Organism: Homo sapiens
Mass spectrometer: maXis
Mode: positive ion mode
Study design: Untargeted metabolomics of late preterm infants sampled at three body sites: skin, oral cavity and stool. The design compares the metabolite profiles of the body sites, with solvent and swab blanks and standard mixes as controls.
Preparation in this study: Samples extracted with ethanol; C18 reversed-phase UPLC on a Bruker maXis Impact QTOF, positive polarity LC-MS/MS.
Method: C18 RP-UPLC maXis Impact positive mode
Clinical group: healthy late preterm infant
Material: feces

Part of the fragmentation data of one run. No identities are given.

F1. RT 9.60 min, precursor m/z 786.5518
117.0920:4 157.1058:2 175.1353:3 184.0760:4 186.1267:2 331.2143:2 389.2578:4 447.2984:5 505.3430:5 563.3873:4 621.4279:3 679.4734:2 737.5099:2 786.5513:100

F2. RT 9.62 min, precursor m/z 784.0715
117.0923:83 157.1049:44 175.1353:78 184.0766:75 186.1264:60 215.1505:41 233.1767:56 389.2549:100 447.2987:98 505.3414:85 563.3849:78 621.4265:97 679.4684:56 737.5137:53

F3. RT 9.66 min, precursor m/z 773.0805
115.0771:82 117.0927:99 157.1065:41 175.1350:100 233.1786:47 389.2556:88 447.3000:79 505.3415:66 561.3683:30 563.3857:84 621.4234:64 679.4695:57 737.5070:34 771.5244:37

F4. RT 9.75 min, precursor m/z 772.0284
87.0451:5 108.0881:5 115.0786:13 117.0856:5 157.1227:5 175.1336:4 337.1083:4 445.2796:4 505.3394:6 621.4270:5 679.4713:5 737.5103:4 770.5159:5 772.0321:100

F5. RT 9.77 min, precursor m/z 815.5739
117.0911:4 157.1072:3 175.1345:4 233.1786:3 337.1126:5 389.2531:6 447.3044:5 505.3373:5 563.3815:6 621.4226:3 622.4241:3 679.4684:4 737.5043:3 815.5737:100

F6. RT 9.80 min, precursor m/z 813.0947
117.0911:77 157.1030:55 175.1339:77 186.1274:46 233.1783:56 337.1074:58 389.2577:84 447.3000:75 505.3417:61 563.3812:100 621.4260:79 679.4623:68 737.5096:46 795.5546:50

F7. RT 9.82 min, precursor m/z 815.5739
117.0925:4 157.1212:2 175.1348:4 186.1264:3 215.1479:2 233.1778:2 389.2544:4 447.3002:6 505.3401:5 563.3854:4 621.4279:4 679.4665:5 737.5105:3 815.5736:100

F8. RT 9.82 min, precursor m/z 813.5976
117.0919:67 157.1052:44 157.1242:62 175.1357:77 186.1262:79 233.1778:47 389.2545:61 447.2975:100 505.3415:78 563.3830:88 621.4218:86 679.4691:77 737.5084:67 795.5607:35

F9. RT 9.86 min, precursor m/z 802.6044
115.0768:49 117.0921:95 157.1237:41 175.1357:79 233.1779:35 389.2566:72 447.2986:100 505.3409:69 563.3823:64 621.4260:50 622.4273:32 679.4686:53 737.5141:51 800.5484:42

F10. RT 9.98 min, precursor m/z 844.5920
117.0926:6 175.1357:3 233.1762:3 244.1688:3 313.2039:3 337.1072:6 389.2554:7 447.2946:6 505.3429:6 563.3806:7 621.4270:5 679.4641:6 737.5043:4 844.5954:100

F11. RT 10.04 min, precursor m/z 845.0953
117.0913:4 157.1075:3 175.1357:5 186.1246:4 389.2581:4 447.2982:6 505.3385:5 563.3812:7 621.4268:6 679.4684:6 680.4705:3 737.5065:4 843.5867:10 845.0941:100

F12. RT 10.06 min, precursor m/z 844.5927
117.0921:4 157.1241:2 175.1337:3 186.1259:4 389.2515:5 447.2979:5 448.3034:3 505.3385:6 563.3807:5 621.4254:5 679.4616:4 737.5117:4 795.5499:2 844.5925:100

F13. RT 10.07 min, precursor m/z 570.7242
155.0823:4 174.0748:9 175.0719:10 203.0950:4 204.0880:4 209.0373:5 232.1165:7 249.0619:8 365.1528:4 389.2526:6 447.2978:7 505.3343:5 563.3777:7 570.7258:100

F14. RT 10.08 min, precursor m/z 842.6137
99.0820:42 117.0925:58 157.1039:45 175.1351:60 186.1275:37 389.2581:55 447.2933:65 505.3422:84 563.3839:100 621.4272:76 679.4709:69 680.4732:39 737.5104:60 795.5477:35

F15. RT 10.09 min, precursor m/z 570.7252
174.0737:11 175.0720:5 203.0974:7 204.0881:4 232.1162:9 249.0660:6 261.1127:4 261.1359:5 337.1043:4 409.2705:4 447.2996:6 505.3433:5 563.3761:5 570.7226:100

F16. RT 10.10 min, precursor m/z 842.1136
117.0921:100 157.1226:58 175.1358:92 186.1268:50 215.1631:44 313.2087:42 337.1099:74 389.2500:65 447.2971:47 505.3365:69 563.3763:91 621.4175:75 679.4702:80 795.5597:49

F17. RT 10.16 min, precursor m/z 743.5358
117.0923:100 175.1322:63 337.1088:88 389.2515:96 409.7819:83 438.7928:72 467.3212:98 496.3376:85 505.3441:76 525.3552:59 563.3796:78 621.4252:59 679.4669:100 737.5228:67

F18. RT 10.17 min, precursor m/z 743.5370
99.0809:67 117.0925:77 186.1268:83 233.1758:60 337.1090:86 389.2580:72 409.2738:81 438.2955:100 438.7955:56 467.3176:91 621.4335:66 679.4667:63 680.4647:55 737.5150:81

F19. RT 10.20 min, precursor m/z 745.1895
117.0910:7 175.1368:6 337.1084:7 409.2790:7 447.2991:6 467.3133:11 467.8143:8 505.3446:7 525.3491:7 563.3823:7 621.4231:6 679.4644:7 737.5051:7 745.1881:100

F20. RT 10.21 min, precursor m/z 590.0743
174.0740:6 232.1145:5 247.0509:3 249.0665:4 331.2093:3 365.1373:3 371.2430:4 389.2600:4 409.2735:3 447.2994:4 505.3386:4 563.3837:6 588.5656:3 590.0730:100

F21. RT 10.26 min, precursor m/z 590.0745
115.0766:2 155.0821:3 174.0748:4 203.0975:4 204.0942:2 232.1161:3 247.0526:3 249.0667:5 261.1385:3 307.1022:2 389.2528:5 447.2991:5 563.3842:3 590.0713:100

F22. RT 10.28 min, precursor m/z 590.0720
117.0926:3 174.0723:8 175.0733:2 175.1363:3 203.0980:4 247.0519:2 313.2000:3 331.2162:2 389.2570:6 409.2726:4 447.2977:5 496.3293:3 563.3795:3 590.0728:100

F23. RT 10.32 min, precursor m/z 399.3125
115.9632:5 396.4221:10 397.4250:11 399.3116:100

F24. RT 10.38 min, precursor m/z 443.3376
177.0289:5 179.0727:7 315.1024:10 333.1068:6 343.1660:6 389.1765:19 443.3408:100

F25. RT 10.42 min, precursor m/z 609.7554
117.0911:6 157.1208:2 174.0762:7 175.1328:3 203.0950:4 380.2535:3 389.2559:5 409.2728:4 438.2935:4 447.3003:6 481.2382:2 563.3871:4 583.4004:3 609.7540:100

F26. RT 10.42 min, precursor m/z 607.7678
117.0951:52 155.0817:34 157.1059:61 174.0744:52 175.1352:67 232.1178:70 409.2714:66 409.7717:36 438.2942:52 438.7947:45 447.2959:100 467.3106:68 505.3393:51 563.3820:78

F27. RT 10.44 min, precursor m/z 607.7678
117.0919:48 174.0722:45 203.0957:41 232.1145:82 233.1758:38 331.2139:47 380.2493:45 389.2567:82 409.2718:53 438.2947:63 447.2989:100 505.3367:72 563.3804:64 605.4265:43

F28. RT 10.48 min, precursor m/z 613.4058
117.0910:5 174.0751:6 203.0948:6 249.0641:6 307.1053:6 365.1526:6 447.3026:5 563.3813:5 597.3246:7 609.7538:40 610.0882:100 610.3427:5 610.4240:62 610.7548:12

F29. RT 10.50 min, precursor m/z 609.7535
117.0916:4 155.0811:3 174.0760:3 232.1203:2 313.1994:4 371.2438:3 380.2504:3 389.2538:5 409.2697:4 447.2947:9 467.3112:2 505.3422:6 563.3811:5 609.7538:100

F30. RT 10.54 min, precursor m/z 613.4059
174.0736:8 203.0949:8 247.0475:7 249.0656:6 251.0625:7 305.0915:5 447.3003:6 505.3449:5 539.2651:5 563.3817:6 609.7545:50 610.0889:100 610.4210:57 610.7578:11
